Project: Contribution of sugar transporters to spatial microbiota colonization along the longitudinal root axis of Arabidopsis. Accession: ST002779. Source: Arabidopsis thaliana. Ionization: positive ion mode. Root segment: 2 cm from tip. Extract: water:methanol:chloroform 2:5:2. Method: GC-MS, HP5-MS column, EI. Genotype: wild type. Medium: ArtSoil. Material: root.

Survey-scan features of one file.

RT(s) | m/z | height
931 | 121.103 | 3.7e3
931 | 107.087 | 3.5e3
931 | 255.180 | 3.4e3
931 | 216.091 | 3.2e3
931 | 70.076 | 3.1e3
931 | 134.059 | 3.1e3
931 | 327.276 | 2.9e3
931 | 101.009 | 2.8e3
931 | 217.110 | 2.1e4
931 | 204.103 | 8.3e3
931 | 169.071 | 7.6e3
931 | 271.122 | 6.0e3
931 | 205.107 | 3.0e3
931 | 243.125 | 6.4e3
931 | 191.094 | 4.4e3
934 | 205.109 | 3.9e3
934 | 306.149 | 2.9e3
935 | 333.142 | 1.3e4
935 | 292.138 | 1.1e4
935 | 319.161 | 7.5e3
935 | 305.146 | 8.3e3
935 | 191.095 | 3.0e3
935 | 318.154 | 2.8e3
938 | 146.066 | 3.0e3
940 | 305.138 | 2.5e3
940 | 143.042 | 4.9e3
940 | 144.048 | 3.7e3
940 | 218.068 | 3.2e3
940 | 232.083 | 2.6e3
944 | 117.049 | 8.4e3
948 | 333.143 | 8.6e3
948 | 292.139 | 3.8e3
948 | 67.055 | 2.5e3
949 | 122.099 | 5.7e3
949 | 136.114 | 4.4e3
949 | 69.071 | 4.3e3
949 | 173.063 | 9.3e3
949 | 133.045 | 4.0e3
949 | 359.144 | 2.1e4
949 | 117.045 | 8.5e3
949 | 132.037 | 4.9e3
949 | 71.992 | 3.9e3
949 | 242.087 | 3.1e3
949 | 285.101 | 3.0e3
950 | 260.122 | 2.2e4
950 | 74.047 | 2.1e4
950 | 100.025 | 1.9e4
950 | 374.169 | 1.8e4
950 | 261.120 | 9.3e3
950 | 131.039 | 7.8e3
950 | 174.054 | 4.0e3
950 | 200.071 | 3.8e3
950 | 115.068 | 3.6e3
950 | 99.041 | 3.0e3
950 | 187.095 | 2.8e3
950 | 72.040 | 2.7e3
950 | 102.042 | 2.6e3
950 | 357.140 | 2.5e3
950 | 101.052 | 8.1e3
950 | 171.078 | 4.0e3
950 | 172.072 | 3.6e3
950 | 116.065 | 3.3e3
950 | 69.976 | 2.6e3
950 | 80.048 | 2.8e3
952 | 215.095 | 3.1e3
952 | 158.062 | 1.1e4
952 | 213.087 | 6.9e3
952 | 89.041 | 6.2e3
952 | 116.053 | 5.0e3
952 | 115.051 | 5.0e3
952 | 185.072 | 4.7e3
952 | 101.043 | 4.5e3
952 | 184.057 | 3.6e3
952 | 143.058 | 3.5e3
952 | 114.038 | 3.4e3
952 | 187.078 | 3.1e3
952 | 144.047 | 2.8e3
952 | 63.024 | 2.6e3
952 | 229.086 | 2.5e3
952 | 233.120 | 2.5e3
952 | 88.030 | 2.5e3
952 | 130.066 | 1.6e4
952 | 202.073 | 1.3e4
952 | 131.061 | 1.2e4
952 | 186.073 | 1.1e4
952 | 257.112 | 1.1e4
952 | 102.048 | 7.7e3
952 | 132.060 | 7.7e3
952 | 232.119 | 7.7e3
952 | 171.060 | 7.0e3
952 | 170.049 | 6.6e3
952 | 128.052 | 6.1e3
952 | 142.059 | 5.1e3
952 | 188.092 | 4.9e3
952 | 216.091 | 4.0e3
952 | 174.065 | 3.4e3
952 | 160.024 | 3.2e3
952 | 156.035 | 3.1e3
952 | 241.084 | 3.0e3
952 | 230.108 | 2.9e3
952 | 145.053 | 2.8e3
952 | 153.048 | 2.5e3
952 | 84.029 | 6.4e3
952 | 133.044 | 3.2e3
952 | 126.031 | 2.6e3
952 | 127.036 | 3.9e3
953 | 359.142 | 3.1e3
953 | 201.092 | 2.7e3
953 | 383.160 | 2.7e3
953 | 437.210 | 3.8e3
954 | 290.128 | 3.6e3
955 | 308.156 | 3.6e3
956 | 271.121 | 4.3e3
956 | 243.120 | 3.8e3
956 | 361.173 | 1.4e4
956 | 338.143 | 2.5e3
957 | 323.127 | 3.2e3
958 | 322.133 | 5.2e3
958 | 307.160 | 3.2e3
958 | 262.092 | 3.3e3
958 | 157.071 | 3.5e3
958 | 207.064 | 3.1e3
958 | 306.152 | 2.6e3
959 | 319.163 | 9.6e3
959 | 103.059 | 7.8e3
959 | 129.040 | 6.4e3
959 | 133.049 | 4.5e3
959 | 205.109 | 1.0e4
959 | 147.176 | 4.1e3
959 | 221.089 | 3.6e3
959 | 206.107 | 2.8e3
959 | 204.103 | 2.3e4
959 | 169.071 | 1.5e4
959 | 271.122 | 1.1e4
959 | 243.125 | 1.0e4
959 | 129.072 | 8.6e3
959 | 191.096 | 8.0e3
959 | 189.081 | 7.3e3
959 | 331.162 | 5.4e3
959 | 305.148 | 4.6e3
959 | 133.017 | 4.4e3
959 | 229.111 | 2.5e3
966 | 245.109 | 3.2e3
967 | 215.095 | 5.4e3
967 | 130.073 | 5.1e3
967 | 271.122 | 3.8e3
967 | 436.209 | 3.3e3
967 | 104.059 | 2.9e3
967 | 194.093 | 2.6e3
967 | 331.157 | 2.5e3
967 | 205.102 | 1.6e4
967 | 129.038 | 1.6e4
967 | 343.162 | 1.3e4
967 | 419.196 | 1.3e4
967 | 143.055 | 1.2e4
967 | 243.126 | 1.1e4
967 | 612.307 | 7.5e3
967 | 206.100 | 6.4e3
967 | 190.085 | 5.7e3
967 | 203.092 | 4.7e3
967 | 345.153 | 4.3e3
967 | 244.127 | 3.4e3
967 | 231.109 | 3.0e3
967 | 127.057 | 2.9e3
967 | 175.060 | 2.9e3
967 | 406.190 | 2.8e3
967 | 407.196 | 2.8e3
967 | 392.174 | 2.6e3
967 | 101.040 | 2.5e3
967 | 131.038 | 2.2e4
967 | 293.142 | 1.4e4
967 | 189.079 | 1.3e4
967 | 157.070 | 7.2e3
967 | 177.078 | 7.0e3
967 | 230.117 | 6.2e3
967 | 317.146 | 5.5e3
967 | 417.181 | 5.4e3
967 | 304.139 | 4.9e3
967 | 150.055 | 4.9e3
967 | 161.084 | 4.0e3
967 | 151.044 | 3.9e3
967 | 81.036 | 3.9e3
967 | 117.035 | 3.7e3
967 | 309.146 | 3.5e3
967 | 69.031 | 3.3e3
967 | 268.114 | 2.6e3
967 | 379.164 | 2.6e3
967 | 441.169 | 4.6e3
967 | 456.194 | 3.7e3
967 | 303.132 | 2.5e3
968 | 460.961 | 4.1e3
968 | 429.096 | 1.3e4
968 | 341.024 | 1.3e4
968 | 207.038 | 1.3e4
968 | 503.115 | 9.9e3
968 | 400.994 | 7.2e3
968 | 267.006 | 5.7e3
968 | 326.974 | 5.5e3
968 | 534.981 | 3.8e3
968 | 577.136 | 3.7e3
